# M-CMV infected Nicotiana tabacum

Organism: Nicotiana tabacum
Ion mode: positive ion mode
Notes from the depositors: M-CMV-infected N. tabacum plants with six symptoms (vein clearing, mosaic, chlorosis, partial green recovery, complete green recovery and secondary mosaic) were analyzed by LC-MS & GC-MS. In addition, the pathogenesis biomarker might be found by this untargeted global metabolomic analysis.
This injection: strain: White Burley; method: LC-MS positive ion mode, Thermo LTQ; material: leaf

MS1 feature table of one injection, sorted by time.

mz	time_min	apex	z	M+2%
344.3	2.72	1.3e5	1	16
347.3	2.72	9.2e4	-	-
195.8	2.73	1.2e5	-	-
95.5	2.75	2.8e5	-	-
484.4	2.77	9.9e4	1	20
202.0	2.77	9.9e6	1	1
272.8	2.77	1.5e5	1	21
222.2	2.77	1.2e5	-	-
231.2	2.77	1.1e5	-	-
331.1	2.77	7.9e4	1	-
200.1	2.78	3.0e7	1	-
398.9	2.78	1.3e6	1	-
400.6	2.78	9.5e5	-	-
402.0	2.78	2.0e5	-	-
477.8	2.78	1.4e5	1	25
402.9	2.78	1.2e5	1	-
231.7	2.78	8.4e4	-	-
398.1	2.79	7.7e4	-	-
430.4	2.82	9.5e4	1	17
406.0	2.82	7.7e4	1	-
370.1	2.83	1.6e5	1	-
252.1	2.85	9.6e4	1	-
257.2	2.85	7.9e4	1	-
420.2	2.86	3.1e5	1	5
425.2	2.86	7.6e4	1	-
288.1	2.88	8.0e5	1	3
293.1	2.88	1.3e5	1	-
219.2	2.89	7.6e5	1	4
388.3	2.89	1.6e5	1	29
312.1	2.91	1.5e5	1	11
700.2	2.91	1.4e5	1	-
217.1	2.92	2.6e5	1	-
96.0	2.94	9.5e5	-	-
404.1	2.95	9.0e4	1	-
377.3	2.97	2.9e5	1	5
244.1	2.98	8.8e6	1	-
246.0	2.98	8.0e6	1	1
266.0	2.98	8.9e4	1	-
268.1	2.98	7.2e4	1	-
488.8	2.99	4.5e5	1	-
486.7	2.99	2.8e5	-	-
490.8	2.99	2.5e5	1	4
488.0	2.99	1.4e5	-	-
387.1	3.01	9.5e4	1	-
197.1	3.03	5.8e5	-	-
198.1	3.03	1.7e5	-	-
213.0	3.03	1.2e5	-	-
214.1	3.03	1.1e5	-	-
219.2	3.03	8.2e4	-	-
196.0	3.04	6.2e5	-	-
95.6	3.04	3.5e5	-	-
432.4	3.04	1.3e5	1	14
218.2	3.04	8.6e4	-	-
406.0	3.05	3.2e5	1	5
411.3	3.05	1.1e5	-	-
161.9	3.08	8.8e4	-	-
201.2	3.14	1.5e5	-	-
537.1	3.16	1.2e5	1	-
476.4	3.16	1.2e5	1	8
238.3	3.17	1.2e5	-	-
193.1	3.18	1.3e5	-	-
234.1	3.22	8.2e6	1	2
217.2	3.22	1.5e6	1	-
455.1	3.22	7.6e5	1	4
239.2	3.22	4.1e5	1	-
449.8	3.22	4.0e5	1	-
139.1	3.22	9.0e4	1	-
449.0	3.22	8.8e4	-	-
188.1	3.25	1.6e5	-	-
266.1	3.26	3.0e5	1	-
685.6	3.27	8.4e4	1	9
172.1	3.27	7.9e4	-	-
520.4	3.28	8.5e4	1	-
236.0	3.30	1.6e6	1	2
241.1	3.30	1.8e5	1	6
159.0	3.30	1.1e5	1	-
374.2	3.32	1.3e5	1	-
288.3	3.32	9.6e4	1	8
321.1	3.33	1.2e5	1	-
704.2	3.35	1.7e5	1	7
302.2	3.35	1.1e5	-	-
96.0	3.37	8.2e5	-	-
321.2	3.38	9.6e4	1	-
304.1	3.41	9.9e4	-	-
473.5	3.42	3.7e5	1	6
298.1	3.43	9.5e4	1	18
151.0	3.45	1.4e6	1	3
150.1	3.46	1.1e5	-	-
95.8	3.47	5.8e5	-	-
197.0	3.47	8.4e4	-	-
389.4	3.55	8.0e5	-	-
390.4	3.55	4.0e5	1	7
388.4	3.55	1.4e5	-	-
116.0	3.55	9.3e4	-	-
569.7	3.55	7.8e4	1	-
218.2	3.57	4.9e5	-	-
166.2	3.58	7.7e4	-	-
611.0	3.59	7.9e4	-	-
199.0	3.59	6.9e6	1	2
182.1	3.59	1.7e6	1	2
377.4	3.59	8.0e5	-	-
384.0	3.59	4.3e5	1	5
379.0	3.59	3.9e5	1	6
475.5	3.59	1.1e5	1	-
315.2	3.59	8.1e4	1	-
596.1	3.59	7.3e4	-	-
446.1	3.59	7.3e4	-	-
198.0	3.60	2.5e7	-	-
181.1	3.60	6.3e6	-	-
203.1	3.60	3.6e6	1	4
180.3	3.60	1.3e6	-	-
135.1	3.60	7.6e5	-	-
383.0	3.60	5.7e5	-	-
151.1	3.60	2.5e5	-	-
382.2	3.60	2.3e5	-	-
360.9	3.60	1.9e5	-	-
136.1	3.60	1.6e5	1	-
179.2	3.60	1.5e5	-	-
595.1	3.60	1.1e5	-	-
361.8	3.60	1.1e5	1	11
594.2	3.60	8.5e4	-	-
219.2	3.60	8.1e4	-	-
197.2	3.61	3.3e6	-	-
202.2	3.61	2.5e5	-	-
376.5	3.61	1.2e5	-	-
445.4	3.61	8.2e4	-	-
196.4	3.62	4.2e5	-	-
262.2	3.64	1.5e5	1	-
322.2	3.66	8.2e4	1	-
519.1	3.68	8.7e4	1	-
96.1	3.68	1.2e6	-	-
95.6	3.73	3.7e5	-	-
96.7	3.74	3.7e6	-	-
371.1	3.75	1.5e5	1	7
393.3	3.75	1.0e5	1	11
523.4	3.76	2.8e5	1	13
522.4	3.77	3.6e5	-	-
236.1	3.78	7.5e4	-	-
280.2	3.80	1.1e5	-	-
316.1	3.82	1.3e5	1	12
321.2	3.82	7.3e4	1	-
150.1	3.83	8.2e5	-	-
151.1	3.83	2.5e5	-	-
167.0	3.83	2.1e5	-	-
172.1	3.83	1.3e5	1	-
299.0	3.83	9.0e4	-	-
96.0	3.84	1.2e6	-	-
180.1	3.84	4.0e5	-	-
105.8	3.84	1.1e5	-	-
378.1	3.86	8.4e4	-	-
254.1	3.87	1.4e5	1	14
474.0	3.90	1.8e5	1	-
457.1	3.90	1.5e5	1	7
479.3	3.90	9.0e4	1	-
194.1	3.92	3.1e5	-	-
228.0	3.92	2.9e5	1	-
233.1	3.92	1.5e5	-	-
206.1	3.97	2.6e5	1	-
211.1	3.97	7.1e4	-	-
195.9	3.98	1.7e5	-	-
319.0	4.00	3.7e5	-	-
324.3	4.00	2.2e5	-	-
320.1	4.00	2.0e5	1	10
301.2	4.00	2.0e5	-	-
302.2	4.00	1.3e5	-	-
325.3	4.00	1.0e5	1	10
625.3	4.00	8.6e4	-	-
626.2	4.00	8.1e4	1	24
318.2	4.00	7.5e4	-	-
300.2	4.00	7.0e4	-	-
221.9	4.01	2.8e5	1	-
190.1	4.01	2.3e5	1	-
195.1	4.01	1.4e5	-	-
227.2	4.01	1.3e5	-	-
95.7	4.02	4.6e5	-	-
172.2	4.02	1.1e5	-	-
173.0	4.02	8.3e4	-	-
96.1	4.13	9.1e5	-	-
483.4	4.17	8.9e4	1	11
209.1	4.17	7.7e4	-	-
348.2	4.19	1.0e5	1	-
278.3	4.19	9.2e6	1	2
591.1	4.19	1.4e5	1	-
342.2	4.21	1.7e5	1	-
213.0	4.22	5.0e5	1	-
212.0	4.23	1.5e6	-	-
211.3	4.23	3.2e5	-	-
195.1	4.23	2.3e5	-	-
217.1	4.23	9.1e4	-	-
95.7	4.28	4.8e5	-	-
450.3	4.28	7.7e5	1	5
455.4	4.28	6.0e5	1	7
96.1	4.31	9.7e5	-	-
246.3	4.32	2.4e5	1	-
318.1	4.32	7.2e4	1	-
359.3	4.34	1.3e5	1	-
372.1	4.37	9.4e4	1	-
305.2	4.51	8.0e4	1	-
363.3	4.51	7.8e4	1	-
347.3	4.51	7.4e4	-	-
